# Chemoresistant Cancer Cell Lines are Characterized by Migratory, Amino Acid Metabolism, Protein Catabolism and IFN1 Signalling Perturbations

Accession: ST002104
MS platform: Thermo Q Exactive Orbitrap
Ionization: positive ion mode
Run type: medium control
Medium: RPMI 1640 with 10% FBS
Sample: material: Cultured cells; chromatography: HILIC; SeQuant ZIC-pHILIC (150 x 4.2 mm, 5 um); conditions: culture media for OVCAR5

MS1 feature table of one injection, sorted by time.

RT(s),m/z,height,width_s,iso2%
408,559.4569,5.7e5,14,-
408,814.6879,5.1e5,13,-
409,145.0009,2.4e6,6,-
409,144.9606,2.1e6,9,-
409,146.9995,1.0e6,7,-
409,146.9593,8.9e5,15,-
409,388.3138,7.8e5,55,-
409,170.0813,6.9e5,15,-
409,277.1992,5.9e5,45,-
409,233.8701,5.8e5,6,-
409,235.9522,4.9e5,8,-
409,131.9617,4.7e5,15,-
409,104.9590,4.7e5,14,-
412,465.6804,6.4e5,15,-
413,372.7501,2.9e6,91,-
413,503.7139,1.8e6,55,-
413,401.2470,6.0e5,25,-
414,144.9389,5.3e5,7,-
415,257.1496,2.3e6,62,-
415,226.1801,6.6e5,38,-
415,260.2220,6.1e5,48,-
416,370.7524,1.5e6,83,-
417,276.1956,1.8e6,70,-
417,193.1339,5.4e5,23,-
418,678.5770,8.4e5,16,-
418,244.1905,9.6e5,24,-
419,305.1045,1.4e6,27,-
419,507.7098,1.0e6,22,-
419,501.7154,8.7e5,52,-
419,592.6453,7.4e5,38,-
419,145.0267,7.1e5,18,-
419,596.6424,4.9e5,39,-
420,145.0046,2.1e6,6,-
420,147.0016,9.2e5,16,-
420,313.1757,7.0e5,39,-
420,704.5774,5.6e5,44,-
420,376.7477,4.8e5,11,-
421,597.6384,1.8e6,42,-
421,276.7280,1.6e6,18,-
421,860.4380,4.8e5,7,-
